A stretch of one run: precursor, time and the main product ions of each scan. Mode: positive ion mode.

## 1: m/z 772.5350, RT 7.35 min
223.0417|1% 299.0455|1% 306.2981|1% 324.3109|1% 355.0580|2% 359.0153|1% 550.4746|3% 551.4790|1% 560.5389|1% 576.4878|1% 578.5493|6% 579.5511|2% 596.5612|2% 600.5327|12% 601.5303|3% 754.5231|2% 755.5288|1% 772.5343|100%

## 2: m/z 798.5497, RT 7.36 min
104.9506|2% 160.9502|1% 181.0520|1% 184.8602|3% 186.9673|2% 550.4755|2% 576.4980|11% 577.4998|4% 598.4797|2% 618.5463|3% 619.5428|7% 620.5363|2% 780.5344|2% 794.5818|6% 795.5846|19% 796.4178|1% 796.5865|6% 798.5500|100%

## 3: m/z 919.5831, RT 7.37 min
186.9659|1% 576.4978|2% 577.5020|1% 578.5068|1% 738.5573|1% 772.5287|1% 773.5457|1% 863.5192|1% 864.5200|1% 919.5818|100%

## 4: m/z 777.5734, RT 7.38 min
116.1040|4% 118.0827|3% 355.0566|3% 372.0895|2% 550.4776|3% 576.4902|11% 577.4928|3% 579.5446|2% 600.5316|57% 601.5357|19% 602.5344|6% 603.5500|2% 756.5404|3% 758.5349|2% 773.5409|9% 774.5432|30% 775.5497|5% 777.5717|100%

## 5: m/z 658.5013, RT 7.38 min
104.9487|2% 314.1896|2% 372.2712|3% 576.4959|100% 577.4992|45% 578.5047|6% 598.4767|11% 599.4813|4%

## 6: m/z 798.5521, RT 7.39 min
80.9003|2% 104.9480|2% 123.0046|2% 162.8745|3% 184.8596|8% 550.4708|1% 574.4822|2% 575.4811|2% 576.4946|30% 577.4972|12% 578.5055|2% 619.5315|2% 780.5432|2% 794.5778|6% 795.4453|2% 795.5835|16% 796.5842|6% 798.5530|100%

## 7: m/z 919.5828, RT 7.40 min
186.9704|1% 298.1171|1% 576.4968|1% 738.5563|1% 750.5568|1% 751.5551|1% 772.5346|1% 863.5267|2% 864.5295|1% 865.5244|1% 919.5839|100%

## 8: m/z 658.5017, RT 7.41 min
104.9485|2% 372.2742|3% 576.4963|100% 577.4987|28% 578.4969|7% 598.4807|12% 599.4887|5%

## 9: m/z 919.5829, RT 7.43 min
576.4911|1% 738.5582|1% 750.5573|1% 751.5620|1% 772.5401|1% 774.5612|1% 863.5143|2% 864.5403|1% 919.5822|100%

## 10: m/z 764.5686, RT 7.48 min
100.0683|5% 102.0845|6% 184.8605|2% 519.2574|3% 577.4984|2% 587.5560|1% 588.5344|36% 589.5390|13% 590.5189|3% 602.5116|2% 603.5207|2% 685.4403|15% 686.4424|4% 761.4438|2% 761.5377|6% 762.4301|2% 762.5343|2% 764.5689|100%

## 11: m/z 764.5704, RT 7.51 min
100.0686|4% 102.0841|7% 104.9499|2% 576.4856|1% 588.5340|31% 589.5347|14% 590.5105|4% 590.5444|4% 591.5236|2% 602.5159|3% 685.4399|14% 686.4427|6% 761.4355|4% 761.5209|2% 762.4396|2% 762.5445|2% 762.5830|2% 764.5698|100%

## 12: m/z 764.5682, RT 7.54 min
100.0677|7% 102.0845|9% 104.9496|3% 184.8589|3% 497.2764|3% 519.2587|4% 588.5356|28% 589.5363|13% 590.5187|4% 604.5284|2% 685.4360|36% 686.4426|11% 761.4371|5% 761.5347|7% 761.6317|3% 762.4302|4% 762.5415|3% 764.5696|100%

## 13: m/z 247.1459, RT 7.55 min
83.0134|6% 104.9486|6% 107.0166|8% 124.0482|100% 148.0523|17% 149.0553|10% 165.0800|7% 166.9756|6% 184.8584|12%

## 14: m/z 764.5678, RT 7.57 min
100.0693|7% 102.0847|8% 123.0006|3% 197.0457|4% 309.1573|3% 519.2559|6% 588.5325|32% 589.5350|12% 590.5096|5% 591.5054|4% 685.4384|50% 686.4426|20% 687.4491|4% 761.4194|7% 761.5221|9% 762.4392|5% 762.5383|5% 764.5690|100%

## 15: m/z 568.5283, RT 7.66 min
81.0217|4% 95.0413|6% 109.0598|5% 226.1937|6% 244.2062|19% 282.2610|8% 294.2971|6% 306.3007|60% 307.3038|14% 310.2956|7% 324.3116|79% 325.3150|18% 532.5074|9% 533.5079|6% 550.5180|100% 551.5200|37% 552.5261|8% 566.6227|6%

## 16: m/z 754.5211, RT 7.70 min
104.9495|9% 186.9672|8% 443.2864|2% 460.2933|3% 461.2991|2% 575.5137|2% 590.5117|100% 591.5140|40% 592.5212|8% 612.4965|4% 613.4943|2% 616.5341|3% 654.4274|14% 655.4338|7% 656.4437|3% 666.4244|4% 751.5567|5%

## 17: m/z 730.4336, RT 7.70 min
160.9880|2% 162.9703|2% 534.5220|3% 590.5105|100% 591.5140|41% 592.5172|6% 685.4413|7% 686.4416|50% 687.4464|11% 688.4411|4% 728.0129|2%

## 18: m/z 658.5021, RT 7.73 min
211.0690|3% 313.1494|2% 389.2906|2% 445.2684|4% 460.2925|21% 461.2939|9% 566.4447|2% 590.5106|100% 591.5147|31% 592.5182|10% 612.4955|3% 655.4291|15% 655.5176|3% 655.5725|2% 655.6179|3% 656.4374|12% 656.6205|3%

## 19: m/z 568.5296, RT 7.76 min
81.0221|9% 226.1952|4% 244.2069|19% 282.2610|5% 294.2997|8% 306.3009|51% 307.3019|12% 310.2978|6% 322.2969|19% 324.3115|68% 325.3154|15% 342.3259|7% 532.5095|6% 533.5053|4% 550.5175|100% 551.5222|43% 552.5203|7% 566.6201|7%

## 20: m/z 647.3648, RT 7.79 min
80.9013|2% 82.8969|1% 184.8647|1% 211.0753|1% 337.0914|2% 341.1460|1% 559.3965|1% 578.4991|1% 587.4982|1% 587.5668|1% 590.5134|11% 591.5180|5% 592.5227|1% 608.4160|2% 644.5840|1% 645.4437|1% 645.4896|2% 647.3620|100%

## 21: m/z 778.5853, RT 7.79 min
104.9502|3% 116.1033|7% 184.8628|2% 186.9675|3% 209.9163|3% 409.2044|3% 590.5096|17% 591.5148|7% 592.5178|3% 593.5220|3% 602.5444|24% 603.5494|10% 616.5265|12% 638.5132|3% 644.5568|3% 775.5723|4% 776.5667|5% 778.5818|100%

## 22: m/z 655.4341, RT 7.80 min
90.9307|4% 181.0538|5% 184.8588|4% 195.0699|3% 253.1160|3% 255.1007|3% 337.0977|3% 445.2629|16% 446.2680|5% 460.2890|86% 461.2921|19% 462.2906|4% 478.3008|3% 571.4957|3% 590.5090|63% 591.5156|18% 653.4938|3% 655.4350|100%

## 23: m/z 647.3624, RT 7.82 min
80.8989|3% 82.8965|1% 153.0176|1% 189.9482|1% 237.0844|2% 255.0971|1% 337.0918|2% 497.2744|1% 578.5026|3% 587.5584|1% 588.5551|1% 590.5126|12% 591.5105|4% 608.4183|10% 609.4234|2% 645.3489|1% 645.4808|3% 647.3625|100%

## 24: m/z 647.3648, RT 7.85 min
80.8988|3% 123.0032|2% 184.8596|2% 186.9649|2% 233.0905|2% 237.0871|2% 323.1486|2% 337.0928|2% 377.2161|2% 587.5541|4% 590.5159|5% 591.5085|3% 608.4205|18% 609.4196|5% 644.6119|3% 645.3528|2% 645.5292|2% 647.3655|100%

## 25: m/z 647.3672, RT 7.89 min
134.9663|6% 181.0528|4% 196.9683|5% 197.0500|4% 286.8895|5% 311.1322|4% 377.2591|4% 567.3108|4% 587.4908|4% 588.5074|4% 590.5163|15% 608.4198|79% 609.4255|19% 644.4899|9% 645.3431|6% 645.5065|7% 645.5516|9% 647.3656|100%

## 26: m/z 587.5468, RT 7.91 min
104.9511|3% 110.9630|2% 123.0019|2% 184.8618|1% 217.0765|1% 271.0768|2% 321.1139|2% 329.1447|1% 474.3107|5% 475.3068|2% 519.2575|5% 520.2601|3% 530.3732|3% 565.9041|1% 579.9329|2% 585.4517|2% 585.5364|2% 587.5483|100%

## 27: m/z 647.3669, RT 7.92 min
104.9508|3% 241.0223|3% 281.0855|2% 311.1266|3% 337.0927|6% 338.1060|3% 361.2258|3% 579.5222|3% 585.5017|3% 587.5485|3% 588.4888|8% 590.5140|6% 608.4206|100% 609.4211|24% 610.4322|5% 645.4411|6% 645.5300|4% 647.3622|38%

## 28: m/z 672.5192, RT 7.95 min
123.0029|8% 354.2618|25% 355.2679|11% 369.1739|9% 519.2542|18% 521.2669|11% 580.4651|56% 581.4714|30% 587.5498|14% 588.4952|74% 588.5705|11% 589.4993|38% 590.5118|100% 591.5172|40% 592.5185|11% 604.5305|24% 612.4977|18% 670.5893|10%

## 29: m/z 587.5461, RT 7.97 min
123.0040|1% 186.9660|2% 233.8600|2% 287.1384|1% 313.1459|2% 321.2320|2% 403.2965|2% 474.3097|4% 475.2965|1% 503.2982|2% 519.2591|5% 565.9084|3% 585.3614|3% 585.4565|8% 585.5256|3% 587.5481|100%

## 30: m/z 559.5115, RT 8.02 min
102.9702|3% 104.9511|5% 123.0779|3% 153.0191|4% 165.0182|3% 179.0460|5% 181.0544|3% 184.8569|3% 195.0721|6% 255.0943|5% 311.1312|5% 329.1414|3% 503.3200|5% 557.4350|8% 557.4808|4% 559.5104|100%

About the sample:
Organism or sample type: Xenorhabdus hominickii
Acquired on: impact HD
Sample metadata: extract: methanol; strain: DSM 17903; setting: growth temperature 28 C; medium: DSMZ medium 1
Title: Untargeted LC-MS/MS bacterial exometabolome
